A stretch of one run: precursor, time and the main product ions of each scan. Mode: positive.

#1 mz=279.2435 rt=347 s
261.224 26
235.003 28
161.137 16
159.121 13
149.136 16
147.120 21
145.106 17
135.120 29
133.104 25
131.088 19
123.120 16
121.106 39
119.090 23
109.105 43
107.089 33
105.074 28
95.090 100
93.075 54
91.059 21
81.075 80
79.059 20
67.060 24

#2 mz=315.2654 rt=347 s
279.235 24
261.224 23
173.133 16
161.136 29
149.137 20
147.121 28
145.105 21
135.121 40
133.105 26
131.090 22
123.121 28
121.105 47
119.090 26
109.106 80
107.090 41
105.075 18
95.090 100
93.074 34
91.059 16
81.075 71
79.059 22
67.060 20

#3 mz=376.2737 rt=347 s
358.281 13
357.282 38
303.192 14
302.189 84
293.191 45
292.205 100
275.177 32
261.187 12
218.134 20
215.184 16
209.132 53
208.148 14
201.167 12
161.136 18
159.120 12
149.136 11
147.120 20
135.121 12
133.105 20
121.107 12
109.105 13
105.074 13

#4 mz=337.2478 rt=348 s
335.222 100
321.263 13
283.063 18
183.120 9
135.123 9
133.108 9
105.073 11
95.089 12

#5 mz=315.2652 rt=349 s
279.232 18
261.224 21
173.132 23
161.136 39
159.120 29
149.135 26
147.121 32
145.106 30
135.121 38
133.104 43
123.121 34
121.105 51
119.089 34
109.105 75
107.089 45
105.074 22
95.090 100
93.075 54
83.090 17
81.075 64
79.059 34
67.060 29

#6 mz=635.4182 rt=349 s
565.382 4
564.382 31
563.377 100
131.075 6

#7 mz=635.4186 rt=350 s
565.382 5
564.380 32
563.377 100
131.075 9

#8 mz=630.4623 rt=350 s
563.378 15
305.198 3
247.158 3
189.115 11
175.137 7
132.078 8
131.074 100
117.095 10
103.080 16

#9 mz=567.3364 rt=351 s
565.362 5
564.362 4
465.251 2
355.267 5
340.175 2
339.172 20
321.163 3
311.177 7
283.181 3
229.159 6
228.097 3
227.092 20
226.089 100
199.099 14
198.094 52
189.127 3
170.102 5
147.119 4
135.083 3
133.106 3
116.075 8
86.101 14

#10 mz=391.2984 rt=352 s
356.269 14
355.266 56
337.255 23
319.244 9
310.264 23
309.260 100
245.156 9
227.183 11
215.182 22
213.167 16
201.167 18
199.151 22
185.136 8
161.136 11
159.121 15
149.137 23
147.120 15
145.105 56
133.105 10
121.105 8
119.090 8
107.090 10

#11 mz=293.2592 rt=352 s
173.134 12
159.122 10
151.117 8
149.136 8
147.121 18
145.104 15
137.136 14
135.120 17
131.090 21
123.121 12
121.105 19
119.089 8
109.106 48
107.089 23
105.074 15
96.095 9
95.090 100
93.075 24
91.058 13
81.075 72
79.059 19
67.059 34

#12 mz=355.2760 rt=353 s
337.254 9
310.265 14
309.260 100
245.158 9
227.181 11
215.183 13
213.167 17
201.166 14
199.151 29
161.137 12
159.120 17
149.136 39
147.121 19
146.110 10
145.105 72
135.120 9
133.105 9
121.105 10
119.089 12
109.106 10
107.089 11
93.074 8

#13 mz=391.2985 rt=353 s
356.269 12
355.266 53
337.255 23
319.245 10
310.263 24
309.260 100
245.157 10
227.183 13
215.182 23
213.167 21
201.167 19
199.151 24
187.152 9
161.137 13
159.121 14
149.136 25
147.121 19
145.105 65
133.105 12
119.089 9
109.105 9
107.090 10

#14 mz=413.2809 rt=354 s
411.250 100
397.312 38
395.362 36
395.299 42
379.348 34
378.342 66
367.219 75
335.192 63
255.214 38
253.197 36
252.191 36
173.137 34
171.122 42
159.120 63
147.121 79
145.106 75
135.119 42
133.106 63
121.105 36
119.089 38
105.074 37
95.090 36

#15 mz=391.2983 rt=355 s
371.261 25
355.265 64
353.250 27
337.254 26
327.270 25
326.259 24
325.255 97
310.264 29
309.260 100
307.246 26
215.183 43
213.167 46
201.167 26
199.152 50
161.136 38
159.121 34
149.137 29
147.121 97
145.105 94
133.105 26
119.090 23
107.090 23

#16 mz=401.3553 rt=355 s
383.334 100
365.325 38
297.259 26
243.214 29
215.182 43
203.183 35
201.167 39
189.168 37
187.151 26
177.167 23
175.152 40
173.135 25
163.150 34
161.136 68
159.121 32
149.136 51
147.120 54
135.121 53
133.105 42
121.105 47
119.090 28
109.106 32

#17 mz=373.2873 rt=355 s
357.279 15
355.264 24
353.251 13
335.236 12
326.258 15
325.255 57
309.260 17
307.242 23
215.182 15
213.168 21
211.151 18
201.165 13
199.151 43
197.135 19
161.137 29
159.120 24
157.104 20
147.121 100
145.105 56
133.106 16
121.104 13
107.089 13

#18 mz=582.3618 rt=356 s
579.367 3
579.324 3
377.150 4
355.266 11
353.244 3
337.248 2
242.118 6
240.104 6
223.077 3
205.068 2
193.074 8
192.069 56
175.062 7
174.058 56
173.138 2
159.118 3
155.084 6
147.067 9
146.064 100
135.121 2
127.091 10
95.089 3

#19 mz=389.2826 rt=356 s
371.260 21
355.266 24
353.251 32
335.241 21
326.258 19
325.256 100
309.261 33
307.245 27
215.183 20
213.167 34
211.152 18
201.167 14
199.152 33
197.136 14
185.135 13
161.136 24
159.121 29
147.121 97
145.105 56
133.105 22
119.090 17
107.090 14

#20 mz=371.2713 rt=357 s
355.266 34
353.247 19
335.241 17
325.254 86
307.244 24
213.167 28
211.153 18
201.169 17
199.150 29
197.136 24
193.053 28
185.137 17
173.135 19
161.136 34
159.121 38
147.121 100
145.106 59
133.106 26
119.089 20
105.075 17
95.090 18
85.033 36

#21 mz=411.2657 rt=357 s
395.270 17
367.215 24
356.267 16
355.269 44
335.193 38
309.258 26
255.213 28
253.195 16
215.184 25
215.145 19
213.170 18
201.165 15
191.187 17
187.154 21
159.121 32
147.121 28
145.105 43
135.085 15
121.106 34
119.089 100
107.090 29
85.034 23

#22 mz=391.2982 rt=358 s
355.267 62
353.250 21
337.257 26
325.255 63
310.263 22
309.259 92
215.183 34
213.168 42
201.167 24
199.152 42
173.136 26
171.120 23
161.137 31
159.121 31
157.106 19
149.137 33
147.121 100
145.105 93
133.106 31
121.107 20
119.090 24
107.090 21

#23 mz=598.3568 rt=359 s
462.269 5
357.274 2
356.268 18
355.266 62
337.255 6
319.244 3
245.156 5
213.166 2
209.067 13
208.064 100
199.152 2
191.056 6
190.053 51
163.063 8
162.059 93
159.120 2
147.121 2
146.064 7

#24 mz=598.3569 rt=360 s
463.275 3
462.269 12
357.275 3
356.269 22
355.265 91
337.256 12
319.248 5
254.206 4
247.173 3
245.159 6
213.169 4
209.067 11
208.063 100
199.151 3
191.057 10
190.053 76
163.062 9
162.059 100
161.137 3
159.120 3
147.068 6
146.064 58

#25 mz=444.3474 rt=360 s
397.283 17
325.241 29
287.224 38
191.110 94
189.133 16
185.135 13
175.114 14
159.122 16
151.080 100
149.136 17
149.100 63
147.121 16
145.104 26
144.105 35
139.115 14
135.121 24
135.084 13
133.104 17
123.121 19
121.106 18
119.091 14
85.034 85

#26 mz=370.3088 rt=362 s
368.249 16
355.265 22
351.312 24
337.255 11
311.225 18
268.266 28
261.184 8
213.169 12
191.183 11
187.151 9
159.121 13
147.121 15
145.106 11
144.105 28
133.102 11
131.091 9
121.106 8
119.090 17
111.086 8
109.105 9
105.075 16
85.033 100

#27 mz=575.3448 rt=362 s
413.268 3
412.262 13
348.188 4
347.183 10
321.181 2
320.189 10
319.188 33
300.181 10
299.178 49
272.186 19
271.184 100
229.157 11
206.103 13
172.119 16
158.101 8
124.116 6
116.074 5

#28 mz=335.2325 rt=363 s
229.080 5
152.082 11
151.079 100
149.134 8
123.083 7
95.089 6

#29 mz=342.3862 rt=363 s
340.361 58
324.293 10
203.223 10
202.221 55
200.204 19
187.230 16
186.226 100
184.211 16
149.138 13
145.103 9
135.121 9
121.105 10
119.090 15
109.105 12
107.090 10
97.106 9
95.091 18
81.075 12
69.076 18

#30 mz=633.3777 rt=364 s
631.411 18
564.370 18
563.375 100
504.316 22
456.311 27
411.254 26
335.222 20
274.113 54
183.068 23
175.137 24
164.040 25
144.107 46
133.107 29
131.090 31
131.076 19
130.088 60
122.031 28
119.090 19
117.075 19
95.089 22
91.058 22
85.034 58

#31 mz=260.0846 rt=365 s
247.054 4
246.058 9
245.053 100
230.031 12
228.050 4
217.057 4
216.052 15
212.075 6
204.050 2
203.043 24
202.037 2
200.074 6
184.079 3
175.049 6
174.041 2
170.063 2
159.071 3
158.065 2
130.070 4

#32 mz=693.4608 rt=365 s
622.423 35
621.420 100
367.251 6
323.227 7
305.214 15
132.077 8
131.074 13

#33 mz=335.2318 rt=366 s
333.203 6
209.091 6
205.126 6
191.109 14
177.131 6
177.095 9
152.083 15
151.079 100
149.134 6
95.090 6
93.074 9

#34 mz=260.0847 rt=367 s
247.051 4
246.057 8
245.054 100
231.032 2
230.028 15
228.049 6
217.058 4
216.051 21
212.072 6
204.047 3
203.043 19
200.073 7
184.079 3
182.063 2
176.052 2
175.048 11
174.041 3
166.076 2
159.068 4
158.065 7
130.068 5
121.105 2

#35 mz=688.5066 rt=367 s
621.421 13
305.199 3
247.157 5
233.179 3
189.116 16
175.137 5
132.078 7
131.074 100
117.095 8
103.079 15

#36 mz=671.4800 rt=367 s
669.418 2
362.271 3
189.116 6
175.137 7
132.077 9
131.075 100
117.095 11
103.079 15
85.069 2

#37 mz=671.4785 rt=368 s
669.435 3
669.360 2
668.454 3
500.374 5
363.256 3
362.268 12
361.228 3
359.224 3
357.284 3
335.227 5
277.220 3
245.090 3
189.117 5
175.133 4
149.086 4
132.077 13
131.074 100
120.087 3
117.094 5
115.079 4
103.080 23
86.101 3

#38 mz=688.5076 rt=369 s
686.414 3
685.378 2
671.458 3
621.419 12
379.250 3
358.287 2
357.274 3
335.227 3
305.200 4
291.216 2
277.221 4
247.156 6
233.177 3
189.116 15
175.139 7
132.078 7
131.074 100
117.096 8
104.083 3
103.080 16

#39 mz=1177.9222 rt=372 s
786.596 7
785.593 13
767.582 2
376.295 5
375.291 18
359.287 3
358.284 25
357.281 100
339.270 5

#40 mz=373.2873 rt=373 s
357.281 66
355.265 100
337.255 87
247.173 28
215.183 33
213.167 41
211.151 29
175.152 31
173.136 30
161.136 51
159.120 53
149.136 32
147.121 73
145.105 37
135.120 55
133.105 55
121.105 45
119.089 43
109.105 29
107.090 49
105.074 28
95.090 29

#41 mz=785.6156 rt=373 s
375.291 3
374.279 3
373.276 7
359.287 3
358.284 27
357.281 100
356.268 4
355.265 12
339.270 8
337.255 4
215.183 3
195.142 2

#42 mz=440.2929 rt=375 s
438.351 17
437.351 35
421.351 16
300.264 18
299.262 100
268.264 16
201.166 12
189.130 13
187.151 20
185.137 19
175.154 9
175.119 16
173.136 11
171.120 9
161.136 12
159.121 9
158.095 12
149.138 9
149.099 28
147.121 9
123.121 8
109.105 11

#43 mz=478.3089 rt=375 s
339.270 2
308.289 2
307.285 25
306.282 100
189.131 7
175.116 4
149.100 14
135.122 3

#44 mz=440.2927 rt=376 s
437.350 7
300.264 21
299.261 100
268.265 17
189.131 7
187.152 6
185.134 6
175.120 6
173.137 8
165.094 4
161.137 8
155.015 5
149.137 8
149.099 17
147.121 6
145.105 5
135.122 6
121.106 6
119.090 6
109.104 7
107.091 4
105.075 6

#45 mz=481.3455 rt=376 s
398.274 2
397.273 8
341.209 2
308.286 4
307.284 36
306.281 100
189.132 3
184.077 26
149.101 8
147.119 2
121.106 2
105.073 2
95.091 2

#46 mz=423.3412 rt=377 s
203.145 7
201.128 4
189.132 12
175.117 3
161.137 2
159.119 2
150.104 10
149.136 6
149.100 100
147.121 3
121.106 5
119.091 3
107.090 5
105.074 3
93.074 2

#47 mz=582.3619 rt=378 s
357.272 3
356.270 18
355.266 66
337.255 3
319.244 2
273.188 2
254.206 2
247.173 2
245.157 5
213.166 3
193.072 9
192.069 85
175.062 7
174.059 65
147.120 2
147.067 9
146.064 100
128.054 3

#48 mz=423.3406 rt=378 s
324.367 3
203.147 8
201.170 2
201.131 3
190.132 3
189.130 11
187.151 2
175.114 5
151.082 2
150.103 12
149.137 4
149.100 100
145.107 3
137.065 3
135.120 2
123.048 4
121.105 6
105.076 2
95.091 2
93.074 2

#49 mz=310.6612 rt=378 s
293.215 12
284.045 8
277.184 10
267.041 11
266.037 86
248.025 48
240.058 24
238.041 33
230.016 13
222.046 14
220.032 20
204.039 12
202.020 9
186.028 10
163.077 11
159.121 9
147.121 14
145.105 9
137.064 16
124.051 10
123.048 100
105.074 9

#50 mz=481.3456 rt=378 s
479.287 6
463.315 4
443.324 4
397.272 5
338.281 12
337.276 25
313.214 4
308.289 4
307.285 33
306.281 100
184.077 18
175.152 5
151.079 5
150.101 4
149.137 4
149.101 18
146.063 4
137.137 6
135.121 7
126.025 4
121.106 6
109.105 7

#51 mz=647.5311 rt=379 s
315.256 4
298.248 4
297.245 30
280.237 22
279.235 100
262.229 4
261.225 22
243.214 7
223.173 3
209.157 4
179.147 3
173.129 3
165.131 3
161.135 4
147.122 3
137.136 3
135.120 5
123.121 6
109.105 6
107.090 3
95.090 5
81.075 3

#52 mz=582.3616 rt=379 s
357.272 3
356.269 21
355.266 76
337.254 3
273.188 2
247.172 2
245.156 5
213.168 3
199.151 3
193.072 10
192.069 92
175.062 9
174.059 61
159.121 3
147.120 3
147.067 10
146.064 100
145.106 2
128.054 2

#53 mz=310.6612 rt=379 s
284.047 14
266.036 100
254.207 7
249.029 8
248.027 39
240.056 25
239.045 7
238.042 36
230.016 20
222.048 15
220.031 20
213.166 9
204.037 11
202.021 19
199.153 9
186.027 15
185.136 8
159.120 10
147.122 12
145.105 10
133.104 7
123.048 56

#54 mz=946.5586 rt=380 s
832.468 40
831.465 79
717.407 29
716.404 67
578.312 30
577.304 84
570.339 25
569.334 63
541.342 39
525.309 58
463.244 31
462.240 99
456.253 28
438.242 37
428.257 51
412.225 76
384.231 33
315.174 90
287.178 50
263.142 100
229.158 38
116.075 37

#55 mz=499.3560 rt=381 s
497.805 16
497.324 100
496.298 3
479.315 4
461.796 8
461.295 11
334.237 3
333.241 11
275.201 5
229.164 3
209.117 3
203.144 3
187.040 3
184.081 4
175.153 4
161.138 3
151.115 3
149.100 6
135.123 4
126.026 5
109.106 5
95.093 3

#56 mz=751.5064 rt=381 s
680.466 31
679.461 100
335.224 9
131.074 23
117.094 11

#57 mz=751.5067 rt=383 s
681.465 10
680.461 29
679.462 100
132.077 10
131.075 26

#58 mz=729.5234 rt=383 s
189.116 10
175.138 4
132.078 9
131.074 100
117.095 12
103.080 15

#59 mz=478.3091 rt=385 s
338.280 41
337.277 100
307.286 14
306.282 23
189.128 5
184.077 19
175.152 5
165.095 7
161.141 6
151.080 6
149.101 10
147.119 6
135.120 6
133.106 8
123.122 7
121.106 5
119.088 6
109.105 10
107.090 5
104.112 6
95.090 11
81.075 5

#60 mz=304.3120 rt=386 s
213.244 13
212.241 100
92.062 6
91.059 99

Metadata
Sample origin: Mus musculus
Acquired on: impact
Study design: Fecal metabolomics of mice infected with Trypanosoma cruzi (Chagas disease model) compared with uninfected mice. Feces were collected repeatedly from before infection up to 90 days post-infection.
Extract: 50% methanol
Treatment: uninfected control
Method: LC-MS C18 positive ESI, maXis Impact
Latitude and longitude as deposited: 32.84 N, 117.26 W
Infection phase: post
Material: feces
Time: day 90 post-infection
Health: healthy
Repository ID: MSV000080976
